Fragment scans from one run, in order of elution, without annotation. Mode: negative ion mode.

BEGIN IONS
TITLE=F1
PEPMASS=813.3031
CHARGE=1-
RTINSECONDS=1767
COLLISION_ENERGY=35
391.969 21
606.997 10
621.384 36
651.227 100
658.470 39
735.656 15
748.041 20
765.422 82
767.212 46
776.998 29
782.057 66
790.582 70
792.588 12
795.360 20
END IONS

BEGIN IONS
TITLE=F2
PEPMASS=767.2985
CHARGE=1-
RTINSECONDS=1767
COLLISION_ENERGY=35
341.138 100
443.270 56
605.016 6
729.559 10
749.419 9
750.132 6
753.063 5
END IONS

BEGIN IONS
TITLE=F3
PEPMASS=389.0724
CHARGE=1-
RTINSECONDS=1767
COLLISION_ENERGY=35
129.022 4
147.010 13
172.895 6
173.885 5
191.088 100
192.055 28
208.984 6
210.140 7
344.197 4
346.021 9
372.062 39
END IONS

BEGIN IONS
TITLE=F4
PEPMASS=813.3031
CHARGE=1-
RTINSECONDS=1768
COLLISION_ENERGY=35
501.282 32
510.283 37
560.354 64
582.333 46
616.621 21
716.838 81
722.192 45
724.477 19
737.497 18
765.767 100
793.218 30
796.325 43
797.716 19
805.246 27
END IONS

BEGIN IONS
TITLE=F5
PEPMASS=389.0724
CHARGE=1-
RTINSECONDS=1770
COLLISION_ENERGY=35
128.990 6
146.977 5
172.924 8
191.022 100
209.093 6
371.141 25
END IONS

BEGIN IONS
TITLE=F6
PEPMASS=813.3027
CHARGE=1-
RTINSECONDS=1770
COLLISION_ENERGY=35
275.980 69
440.955 41
557.015 48
599.394 65
628.582 46
713.331 57
723.407 100
727.011 56
756.628 75
774.095 72
782.119 55
786.845 84
792.364 89
794.846 92
END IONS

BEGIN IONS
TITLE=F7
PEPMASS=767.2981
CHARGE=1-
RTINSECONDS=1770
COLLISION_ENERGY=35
341.207 100
442.746 6
443.357 45
467.410 4
479.360 7
600.101 5
630.604 4
691.019 8
720.950 7
722.952 7
749.744 10
759.057 5
END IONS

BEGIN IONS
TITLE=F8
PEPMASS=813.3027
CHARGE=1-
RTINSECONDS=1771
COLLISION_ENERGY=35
298.859 34
486.350 67
562.523 42
616.172 59
641.582 55
725.556 32
726.502 49
728.200 28
735.646 47
756.674 55
768.820 77
787.553 32
792.701 100
795.760 40
END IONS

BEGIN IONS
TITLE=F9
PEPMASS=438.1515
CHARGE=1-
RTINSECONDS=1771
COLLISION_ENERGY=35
127.976 12
238.930 6
291.150 46
309.177 75
402.231 28
420.198 100
END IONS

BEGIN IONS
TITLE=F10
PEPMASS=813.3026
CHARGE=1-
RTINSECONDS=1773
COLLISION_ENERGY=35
388.995 14
525.063 8
726.037 31
739.644 18
751.081 10
778.882 8
781.160 8
782.439 10
783.461 29
789.914 17
791.177 27
792.039 100
797.945 27
803.313 18
END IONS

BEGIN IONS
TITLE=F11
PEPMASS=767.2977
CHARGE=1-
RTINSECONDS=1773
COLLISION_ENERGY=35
341.246 100
443.395 68
467.253 14
484.876 7
545.066 8
630.510 16
705.231 15
720.943 5
722.344 5
748.900 13
753.014 12
END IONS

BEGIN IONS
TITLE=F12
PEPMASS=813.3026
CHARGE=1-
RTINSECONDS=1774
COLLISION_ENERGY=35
359.943 16
419.825 6
442.080 20
710.070 11
717.937 7
736.364 18
746.196 14
756.412 13
778.615 6
791.348 100
792.350 36
793.654 52
795.768 7
804.978 15
END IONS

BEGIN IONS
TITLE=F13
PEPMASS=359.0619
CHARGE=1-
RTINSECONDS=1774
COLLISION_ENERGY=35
128.059 5
128.873 6
166.989 4
172.967 9
190.944 100
208.977 7
341.170 31
END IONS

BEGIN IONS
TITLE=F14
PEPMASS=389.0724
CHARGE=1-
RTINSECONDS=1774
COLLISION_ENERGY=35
128.982 9
147.017 9
148.045 4
172.887 10
190.968 100
192.025 43
346.165 8
370.934 13
372.117 43
END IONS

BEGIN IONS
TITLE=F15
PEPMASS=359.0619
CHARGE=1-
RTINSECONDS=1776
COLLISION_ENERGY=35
128.971 4
147.058 8
172.906 5
191.027 100
341.072 35
END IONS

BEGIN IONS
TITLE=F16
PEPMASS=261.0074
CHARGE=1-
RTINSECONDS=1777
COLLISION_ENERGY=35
181.020 88
199.021 100
214.997 36
243.100 6
END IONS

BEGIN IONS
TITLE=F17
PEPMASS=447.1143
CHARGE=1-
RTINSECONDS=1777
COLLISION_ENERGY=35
151.078 31
152.012 74
152.952 21
161.047 21
162.924 56
176.958 21
179.016 21
207.041 26
271.063 51
272.156 16
297.137 27
315.193 100
403.169 20
429.195 42
END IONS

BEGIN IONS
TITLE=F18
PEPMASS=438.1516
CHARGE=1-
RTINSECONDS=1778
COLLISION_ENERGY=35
128.013 6
239.065 11
257.043 33
291.135 52
309.217 62
402.318 25
420.202 100
END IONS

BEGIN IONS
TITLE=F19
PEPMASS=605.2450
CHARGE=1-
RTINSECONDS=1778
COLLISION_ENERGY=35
189.209 16
209.176 10
333.389 9
426.031 11
443.130 27
455.489 9
460.196 15
490.508 16
509.061 22
541.564 10
558.746 9
561.388 72
567.275 19
586.987 100
END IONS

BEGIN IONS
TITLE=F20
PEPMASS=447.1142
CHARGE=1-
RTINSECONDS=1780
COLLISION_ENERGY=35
150.976 25
152.057 59
152.981 11
161.009 22
162.990 44
177.017 27
179.061 21
207.049 20
271.195 45
297.118 16
315.137 100
320.267 13
403.288 31
429.164 20
END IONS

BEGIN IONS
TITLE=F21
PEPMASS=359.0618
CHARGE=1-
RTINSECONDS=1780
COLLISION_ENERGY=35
129.021 6
146.945 9
173.008 7
191.058 100
209.036 6
341.074 37
END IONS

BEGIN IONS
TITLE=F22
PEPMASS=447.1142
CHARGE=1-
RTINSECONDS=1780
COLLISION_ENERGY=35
151.147 19
152.034 44
161.042 14
163.078 29
177.021 24
179.023 18
206.972 30
219.006 12
271.080 64
272.133 12
297.195 16
315.103 100
316.163 20
403.059 15
END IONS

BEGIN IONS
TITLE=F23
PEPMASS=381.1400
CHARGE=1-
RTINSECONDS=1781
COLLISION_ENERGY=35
125.020 31
191.009 18
201.132 25
219.070 50
237.159 37
275.053 4
279.023 100
283.133 4
319.183 20
335.192 10
337.098 18
345.111 11
348.691 4
363.340 19
END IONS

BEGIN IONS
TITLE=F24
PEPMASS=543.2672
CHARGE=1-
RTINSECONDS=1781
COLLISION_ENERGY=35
411.440 11
496.940 6
498.694 5
501.315 100
502.328 9
525.276 5
526.310 11
534.653 14
END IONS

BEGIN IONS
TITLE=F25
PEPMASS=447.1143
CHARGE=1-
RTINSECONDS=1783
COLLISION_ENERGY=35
151.102 34
151.982 46
153.060 16
160.999 21
163.055 43
177.063 40
179.026 23
207.088 26
271.135 58
297.136 16
315.100 100
320.151 24
403.255 14
429.207 18
END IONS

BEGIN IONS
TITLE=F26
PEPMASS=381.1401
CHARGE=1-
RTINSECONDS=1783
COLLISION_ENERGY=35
124.985 31
173.118 5
190.953 22
201.049 8
215.015 9
219.159 61
237.120 42
273.001 8
279.044 100
319.193 19
335.165 13
337.168 20
362.973 39
364.010 5
END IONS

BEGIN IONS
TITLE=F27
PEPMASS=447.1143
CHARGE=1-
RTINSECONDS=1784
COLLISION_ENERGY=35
151.002 23
151.933 48
153.008 14
161.043 25
162.979 45
177.031 22
179.059 31
206.935 29
271.132 51
297.228 13
315.138 100
316.153 19
403.274 20
429.285 10
END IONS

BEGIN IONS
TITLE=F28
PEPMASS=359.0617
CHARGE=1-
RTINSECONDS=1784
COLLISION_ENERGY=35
129.033 5
146.964 10
173.078 7
190.992 100
191.957 46
209.115 7
341.134 13
342.153 30
END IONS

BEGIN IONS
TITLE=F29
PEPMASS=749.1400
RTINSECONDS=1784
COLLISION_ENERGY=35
235.161 10
321.166 7
358.950 42
371.046 8
389.149 39
551.381 35
649.903 30
706.556 10
713.562 34
717.063 32
730.661 100
731.522 25
END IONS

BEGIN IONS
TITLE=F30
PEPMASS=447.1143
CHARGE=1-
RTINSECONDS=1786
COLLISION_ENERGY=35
151.176 20
152.006 44
153.001 9
160.990 20
163.010 36
177.038 21
179.046 18
206.965 17
225.114 9
271.146 36
297.087 16
315.188 100
403.083 20
429.210 16
END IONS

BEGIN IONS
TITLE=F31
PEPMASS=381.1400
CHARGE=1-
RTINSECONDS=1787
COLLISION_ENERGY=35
125.169 11
143.044 7
191.041 13
201.130 18
217.250 7
219.163 100
237.138 22
261.255 7
279.108 82
319.201 26
335.224 14
337.081 17
362.222 8
363.313 21
END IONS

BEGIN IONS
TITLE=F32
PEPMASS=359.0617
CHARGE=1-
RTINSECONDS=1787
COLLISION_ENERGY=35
147.082 4
172.965 10
190.933 100
192.075 39
341.092 16
342.182 20
END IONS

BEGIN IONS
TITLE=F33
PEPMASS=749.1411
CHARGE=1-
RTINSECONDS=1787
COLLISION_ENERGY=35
312.069 33
359.062 51
371.397 7
447.089 28
491.790 30
586.698 16
588.769 100
643.280 10
661.240 41
703.020 63
703.938 10
704.638 8
726.591 27
730.969 59
END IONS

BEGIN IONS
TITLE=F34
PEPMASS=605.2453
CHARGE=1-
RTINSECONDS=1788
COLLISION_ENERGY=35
406.970 26
413.123 8
475.394 6
496.943 6
509.159 50
511.232 6
540.529 6
561.107 29
569.201 19
575.267 12
587.139 100
588.352 9
596.628 15
598.262 7
END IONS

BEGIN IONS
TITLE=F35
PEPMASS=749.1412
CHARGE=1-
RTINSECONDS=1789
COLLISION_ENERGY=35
267.170 36
318.353 60
359.142 81
389.149 74
447.272 28
601.224 40
657.499 28
661.258 58
664.773 33
672.591 100
703.149 30
704.922 46
728.982 24
731.765 69
END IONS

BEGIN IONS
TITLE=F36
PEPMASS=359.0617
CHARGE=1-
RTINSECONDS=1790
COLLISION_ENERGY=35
129.078 6
146.983 6
148.039 6
173.002 7
174.061 7
190.972 100
192.081 49
209.061 7
341.199 19
342.177 25
END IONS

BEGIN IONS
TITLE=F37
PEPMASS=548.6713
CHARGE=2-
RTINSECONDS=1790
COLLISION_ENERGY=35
473.455 6
521.720 6
530.895 100
539.788 13
END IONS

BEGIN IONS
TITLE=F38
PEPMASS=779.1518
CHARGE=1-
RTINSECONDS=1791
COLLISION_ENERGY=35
389.290 42
533.197 44
551.159 25
619.443 43
698.591 45
704.461 68
715.909 30
734.277 100
735.572 63
745.070 29
747.615 38
748.298 58
760.240 23
764.072 32
END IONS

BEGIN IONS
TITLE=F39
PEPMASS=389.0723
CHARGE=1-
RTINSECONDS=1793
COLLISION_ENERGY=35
129.044 4
147.014 9
173.009 8
190.983 100
208.966 5
371.098 23
END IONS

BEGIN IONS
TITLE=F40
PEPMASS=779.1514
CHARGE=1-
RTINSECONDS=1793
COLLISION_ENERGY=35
389.218 100
459.063 17
591.200 15
645.534 12
646.401 21
657.224 38
663.806 24
703.227 17
734.459 77
743.145 28
760.679 68
761.404 22
762.011 21
767.040 39
END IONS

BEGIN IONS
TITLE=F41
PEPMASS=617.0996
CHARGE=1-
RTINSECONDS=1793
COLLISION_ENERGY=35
190.930 10
196.840 9
327.298 9
371.086 38
383.156 8
389.198 100
437.050 6
467.524 7
536.880 7
571.167 10
572.528 8
580.928 38
581.534 14
599.058 48
END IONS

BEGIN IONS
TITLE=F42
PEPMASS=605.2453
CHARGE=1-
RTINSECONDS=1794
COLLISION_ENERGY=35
407.165 19
410.935 10
424.323 10
437.016 15
443.246 9
447.235 10
462.766 14
475.876 33
509.211 50
524.349 13
541.085 11
558.847 32
586.601 14
587.271 100
END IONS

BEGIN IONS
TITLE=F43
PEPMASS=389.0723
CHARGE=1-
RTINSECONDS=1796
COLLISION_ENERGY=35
146.960 11
172.916 7
191.027 100
209.143 6
371.116 29
END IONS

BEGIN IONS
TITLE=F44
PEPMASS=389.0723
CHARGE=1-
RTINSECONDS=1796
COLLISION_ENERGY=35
146.922 5
173.005 5
190.996 100
192.031 37
209.084 4
371.084 11
372.183 24
END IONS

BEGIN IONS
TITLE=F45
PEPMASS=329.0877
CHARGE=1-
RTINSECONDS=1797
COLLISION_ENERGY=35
166.973 100
END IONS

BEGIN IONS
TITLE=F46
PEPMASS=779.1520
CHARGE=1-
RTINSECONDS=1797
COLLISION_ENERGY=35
223.036 41
389.065 46
442.066 50
611.713 41
639.094 98
649.140 59
653.981 68
705.539 33
707.175 29
712.879 100
734.611 63
749.570 83
760.353 83
761.001 66
END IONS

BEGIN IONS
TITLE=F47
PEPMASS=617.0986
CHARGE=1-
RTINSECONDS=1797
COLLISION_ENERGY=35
191.023 20
226.954 7
371.088 49
389.242 100
396.251 6
401.152 7
419.253 10
466.449 8
521.212 11
573.317 16
579.946 8
581.104 41
598.816 35
601.376 7
END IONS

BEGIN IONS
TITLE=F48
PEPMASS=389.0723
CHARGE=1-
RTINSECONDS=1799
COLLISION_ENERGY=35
129.023 5
146.996 10
172.977 7
191.035 100
208.977 6
371.143 29
END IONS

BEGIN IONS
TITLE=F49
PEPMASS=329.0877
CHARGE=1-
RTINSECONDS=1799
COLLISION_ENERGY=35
166.947 100
END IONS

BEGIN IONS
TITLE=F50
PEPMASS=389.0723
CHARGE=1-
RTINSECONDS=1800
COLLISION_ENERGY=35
147.005 6
173.040 6
191.027 100
192.027 28
209.074 6
371.157 20
372.187 21
END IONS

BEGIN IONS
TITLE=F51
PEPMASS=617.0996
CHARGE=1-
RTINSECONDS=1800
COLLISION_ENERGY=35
191.082 12
209.249 4
267.062 7
371.110 47
389.153 100
393.200 4
401.161 4
419.184 17
437.171 9
571.036 21
572.475 18
581.074 55
598.733 34
599.343 14
END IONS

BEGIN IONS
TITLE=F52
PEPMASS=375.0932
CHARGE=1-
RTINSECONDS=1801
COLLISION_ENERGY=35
289.278 4
329.107 100
339.194 4
END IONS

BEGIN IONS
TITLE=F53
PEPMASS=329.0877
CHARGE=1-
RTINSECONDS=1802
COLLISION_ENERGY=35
166.959 100
END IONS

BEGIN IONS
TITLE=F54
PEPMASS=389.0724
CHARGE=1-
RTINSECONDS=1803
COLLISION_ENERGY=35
147.016 8
172.880 7
190.964 100
192.034 19
209.053 5
371.067 19
372.061 13
END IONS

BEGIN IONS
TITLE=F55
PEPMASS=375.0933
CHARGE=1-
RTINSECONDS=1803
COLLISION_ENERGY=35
329.064 100
END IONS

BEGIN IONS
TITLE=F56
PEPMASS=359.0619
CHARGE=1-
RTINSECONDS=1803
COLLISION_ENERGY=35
128.981 5
146.936 7
173.019 4
191.035 100
197.087 5
313.122 42
315.222 6
341.070 35
END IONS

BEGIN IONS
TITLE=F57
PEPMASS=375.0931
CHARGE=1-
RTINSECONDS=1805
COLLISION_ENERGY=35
167.021 7
329.167 100
END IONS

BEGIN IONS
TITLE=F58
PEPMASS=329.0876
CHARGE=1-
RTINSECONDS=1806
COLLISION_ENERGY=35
167.015 85
167.941 100
END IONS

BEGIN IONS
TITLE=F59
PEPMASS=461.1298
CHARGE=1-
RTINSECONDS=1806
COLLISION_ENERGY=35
151.880 11
166.944 100
329.232 10
341.063 5
417.217 8
END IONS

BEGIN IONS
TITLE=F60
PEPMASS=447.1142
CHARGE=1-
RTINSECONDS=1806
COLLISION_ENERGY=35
150.900 19
152.030 33
153.048 21
162.951 47
177.002 22
179.046 21
207.091 31
271.118 55
272.108 17
315.149 100
316.118 30
320.196 23
403.231 17
429.398 20
END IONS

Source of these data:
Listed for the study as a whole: food metagenome, blank sample
Instrument: LTQ-FT (Thermo Fisher Scientific)
Run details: food: Tofu; organism: food metagenome
Data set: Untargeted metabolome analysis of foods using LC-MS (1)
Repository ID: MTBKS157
